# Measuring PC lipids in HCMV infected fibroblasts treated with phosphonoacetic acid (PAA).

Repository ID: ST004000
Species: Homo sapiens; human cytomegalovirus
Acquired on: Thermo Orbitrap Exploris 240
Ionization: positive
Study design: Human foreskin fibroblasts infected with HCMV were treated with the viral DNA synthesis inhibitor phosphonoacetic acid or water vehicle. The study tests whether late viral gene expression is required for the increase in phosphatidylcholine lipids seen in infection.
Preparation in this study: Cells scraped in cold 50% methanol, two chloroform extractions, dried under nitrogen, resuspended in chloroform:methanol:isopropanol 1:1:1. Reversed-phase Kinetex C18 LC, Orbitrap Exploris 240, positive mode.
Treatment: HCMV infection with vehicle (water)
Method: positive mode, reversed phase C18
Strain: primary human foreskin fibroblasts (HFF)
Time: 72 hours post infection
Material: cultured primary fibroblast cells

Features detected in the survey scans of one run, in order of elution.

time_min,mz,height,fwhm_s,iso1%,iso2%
10.86,1476.9957,8.5e4,8,-,-
10.86,510.0520,7.9e4,10,-,-
10.88,497.3810,8.3e4,8,-,-
10.88,1432.0249,7.5e4,13,-,-
10.89,766.6919,2.0e5,5,34,-
10.89,213.2042,6.5e4,50,-,-
10.89,651.8660,6.2e4,13,-,-
10.91,1502.0068,1.4e5,8,76,-
10.91,906.2593,9.2e4,77,-,-
10.91,808.7394,9.1e4,7,-,-
10.91,394.3464,7.1e4,32,-,-
10.91,306.2903,7.0e4,9,-,-
10.91,278.2456,6.5e4,20,-,-
10.91,485.4675,6.2e4,38,-,-
10.93,1475.0677,3.7e5,10,93,46
10.93,1480.0224,2.3e5,11,74,42
10.93,239.2248,1.2e5,13,-,-
10.93,850.7859,1.0e5,8,61,-
10.93,1458.0415,9.5e4,12,100,-
10.94,642.5663,7.2e4,7,-,-
10.94,468.0050,7.0e4,22,-,-
10.96,424.8968,7.9e4,53,-,-
10.96,1523.9882,7.9e4,9,-,-
10.96,705.4209,6.7e4,55,-,-
10.97,575.1749,6.5e4,21,-,-
10.99,792.7076,1.7e5,9,62,-
10.99,530.4200,7.9e4,28,-,-
11.01,1351.3723,5.1e5,5,119,80
11.01,1350.3721,3.5e5,7,-,-
11.01,700.6270,1.7e5,8,-,-
11.01,834.7550,7.8e4,12,-,-
11.01,682.4869,7.0e4,14,-,-
11.01,838.8377,6.8e4,13,-,-
11.02,453.4779,7.7e4,34,-,-
11.02,251.1642,6.8e4,11,-,-
11.04,753.5681,9.9e4,72,-,-
11.04,876.8009,8.8e4,10,-,-
11.05,907.2600,7.4e4,8,-,-
11.05,210.1852,6.2e4,10,-,-
11.07,821.1903,6.9e4,28,-,-
11.09,762.2182,6.5e4,41,-,-
11.12,544.1373,9.5e4,29,-,-
11.12,589.1902,6.2e4,9,-,-
11.14,780.7070,8.1e4,6,-,-
11.14,560.8709,6.8e4,11,-,-
11.17,908.2584,1.0e5,25,-,-
11.17,738.5492,9.4e4,24,-,-
11.17,902.8166,8.2e4,6,-,-
11.17,888.8015,8.1e4,12,-,-
11.17,313.1436,6.6e4,9,-,-
11.17,626.2819,6.6e4,46,-,-
11.20,558.4515,8.7e4,19,-,-
11.20,686.4388,7.2e4,14,-,-
11.20,874.7863,6.5e4,9,-,-
11.20,300.0722,6.1e4,22,-,-
11.22,818.7231,1.8e5,14,-,-
11.22,549.2406,1.4e5,81,-,-
11.22,806.7231,9.5e4,7,-,-
11.22,640.6625,7.1e4,13,-,-
11.23,863.6909,7.8e5,5,57,22
11.23,907.7281,7.2e5,6,66,25
11.23,885.6727,6.5e5,6,55,-
11.23,901.6467,2.6e5,6,65,-
11.23,978.7908,1.5e5,4,68,-
11.23,907.2596,1.1e5,27,-,-
11.23,221.1173,9.9e4,15,-,-
11.23,379.9162,9.0e4,14,-,-
11.23,956.8036,8.2e4,13,-,-
11.23,536.1652,7.0e4,33,-,-
11.23,862.6468,6.6e4,14,-,-
11.23,443.2194,6.3e4,10,-,-
11.25,768.7073,5.0e5,5,49,-
11.25,852.8012,2.9e5,4,60,23
11.25,810.7545,2.4e5,6,53,-
11.25,838.7828,1.7e5,10,-,-
11.25,824.7699,1.6e5,5,-,-
11.25,318.2444,1.2e5,12,-,-
11.25,982.8191,9.7e4,22,-,-
11.25,251.1642,8.1e4,13,-,-
11.25,496.4197,7.7e4,8,-,-
11.26,468.0049,8.0e4,13,-,-
11.26,718.8374,6.6e4,14,-,-
11.28,1425.3919,4.3e5,6,97,87
11.28,1424.3911,2.9e5,4,-,-
11.30,369.3516,2.7e5,8,-,-
11.30,577.4210,9.0e4,7,-,-
11.31,370.3549,1.1e5,8,-,-
11.31,467.3826,7.8e4,28,-,-
11.31,556.4419,7.0e4,13,-,-
11.33,819.7265,9.7e4,12,-,-
11.33,687.2015,8.2e4,27,-,-
11.34,836.7702,3.6e5,7,70,-
11.34,850.7856,3.1e5,7,58,-
11.36,878.8165,5.3e5,8,69,14
11.36,864.8006,3.1e5,8,59,-
11.36,591.4366,7.6e4,44,-,-
11.38,799.6786,1.5e5,8,-,-
11.38,868.7388,8.5e4,12,-,-
11.38,531.4621,8.0e4,20,-,-
11.38,238.1671,7.4e4,23,-,-
